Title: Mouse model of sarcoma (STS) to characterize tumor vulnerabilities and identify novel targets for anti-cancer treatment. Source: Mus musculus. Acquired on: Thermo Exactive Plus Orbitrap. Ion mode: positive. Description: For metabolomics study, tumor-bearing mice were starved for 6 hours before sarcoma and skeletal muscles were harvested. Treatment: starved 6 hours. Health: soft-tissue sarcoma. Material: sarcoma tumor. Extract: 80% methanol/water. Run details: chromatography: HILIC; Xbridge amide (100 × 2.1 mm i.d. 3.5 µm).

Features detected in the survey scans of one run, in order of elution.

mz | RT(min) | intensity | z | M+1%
663.367 | 3.34 | 3.7e4 | 1 | 49
302.233 | 3.34 | 2.0e4 | - | -
147.077 | 3.36 | 6.3e4 | - | -
203.063 | 3.36 | 3.3e4 | - | -
123.092 | 3.36 | 2.0e4 | - | -
384.275 | 3.38 | 2.1e5 | 1 | 25
778.539 | 3.38 | 2.1e5 | 1 | 50
854.570 | 3.38 | 1.7e5 | 1 | 55
437.411 | 3.38 | 1.2e5 | 1 | 28
826.537 | 3.38 | 5.0e4 | 1 | 62
763.510 | 3.38 | 4.8e4 | - | -
312.218 | 3.38 | 3.8e4 | - | -
717.555 | 3.38 | 3.6e4 | 1 | 42
169.028 | 3.38 | 3.1e4 | - | -
838.538 | 3.38 | 2.9e4 | 1 | 54
675.544 | 3.41 | 1.5e5 | 1 | 43
512.335 | 3.41 | 5.5e4 | 1 | 30
89.506 | 3.41 | 3.5e4 | - | -
536.336 | 3.41 | 2.9e4 | - | -
161.041 | 3.41 | 2.3e4 | - | -
132.102 | 3.47 | 7.2e4 | - | -
150.059 | 3.47 | 5.5e4 | - | -
208.155 | 3.47 | 2.7e4 | - | -
86.060 | 3.49 | 8.5e4 | - | -
244.166 | 3.49 | 5.8e4 | - | -
81.045 | 3.49 | 3.0e4 | - | -
99.055 | 3.49 | 2.5e4 | - | -
92.285 | 3.52 | 1.5e5 | - | -
762.507 | 3.52 | 1.1e5 | - | -
89.394 | 3.52 | 1.0e5 | - | -
728.523 | 3.52 | 7.9e4 | - | -
239.106 | 3.52 | 6.3e4 | - | -
86.728 | 3.52 | 4.7e4 | - | -
77.950 | 3.52 | 3.1e4 | - | -
880.585 | 3.52 | 2.4e4 | 1 | 65
158.013 | 3.52 | 2.3e4 | - | -
231.171 | 3.54 | 3.3e5 | 1 | 10
852.552 | 3.54 | 5.7e4 | - | -
124.025 | 3.54 | 2.5e4 | - | -
161.092 | 3.56 | 1.7e5 | - | -
144.066 | 3.58 | 1.6e5 | - | -
172.097 | 3.58 | 2.7e4 | - | -
754.538 | 3.60 | 4.1e5 | 1 | 45
100.076 | 3.60 | 2.0e5 | - | -
98.984 | 3.60 | 1.8e5 | - | -
92.285 | 3.60 | 1.8e5 | - | -
201.053 | 3.60 | 8.7e4 | - | -
608.466 | 3.60 | 7.1e4 | 1 | 38
92.396 | 3.60 | 7.0e4 | - | -
210.061 | 3.60 | 4.8e4 | - | -
729.527 | 3.60 | 3.9e4 | - | -
853.555 | 3.60 | 2.3e4 | - | -
187.144 | 3.60 | 2.1e4 | - | -
192.051 | 3.62 | 3.5e5 | 1 | 7
253.119 | 3.62 | 3.1e5 | 1 | 13
330.060 | 3.62 | 2.6e5 | 1 | 13
155.011 | 3.62 | 1.9e5 | - | -
223.108 | 3.62 | 1.8e5 | 1 | 12
121.040 | 3.62 | 1.5e5 | - | -
360.275 | 3.62 | 1.4e5 | 1 | 24
202.108 | 3.62 | 1.2e5 | - | -
219.098 | 3.62 | 1.2e5 | - | -
120.081 | 3.62 | 1.1e5 | - | -
217.155 | 3.62 | 1.1e5 | - | -
213.016 | 3.62 | 1.1e5 | - | -
153.999 | 3.62 | 1.0e5 | - | -
267.134 | 3.62 | 9.7e4 | - | -
280.130 | 3.62 | 9.4e4 | - | -
162.076 | 3.62 | 6.4e4 | - | -
164.995 | 3.62 | 6.4e4 | - | -
184.097 | 3.62 | 6.1e4 | - | -
114.055 | 3.62 | 5.9e4 | - | -
678.507 | 3.62 | 5.5e4 | 1 | 30
199.037 | 3.62 | 4.7e4 | - | -
148.061 | 3.62 | 4.5e4 | - | -
226.144 | 3.62 | 4.5e4 | - | -
249.029 | 3.62 | 4.4e4 | - | -
249.127 | 3.62 | 4.4e4 | - | -
225.091 | 3.62 | 4.2e4 | - | -
292.035 | 3.62 | 3.9e4 | - | -
93.045 | 3.62 | 3.8e4 | - | -
281.150 | 3.62 | 3.6e4 | - | -
322.107 | 3.62 | 3.5e4 | - | -
166.087 | 3.62 | 3.5e4 | - | -
140.048 | 3.62 | 3.2e4 | - | -
697.366 | 3.62 | 3.1e4 | - | -
217.119 | 3.62 | 2.9e4 | - | -
113.000 | 3.62 | 2.9e4 | - | -
95.060 | 3.62 | 2.9e4 | - | -
134.027 | 3.62 | 2.8e4 | - | -
132.066 | 3.62 | 2.7e4 | - | -
274.092 | 3.62 | 2.7e4 | - | -
139.056 | 3.62 | 2.6e4 | - | -
158.081 | 3.62 | 2.5e4 | - | -
211.069 | 3.62 | 2.3e4 | - | -
106.050 | 3.62 | 2.3e4 | - | -
181.064 | 3.62 | 2.2e4 | - | -
231.098 | 3.62 | 2.2e4 | - | -
230.043 | 3.62 | 2.1e4 | - | -
319.114 | 3.62 | 2.1e4 | - | -
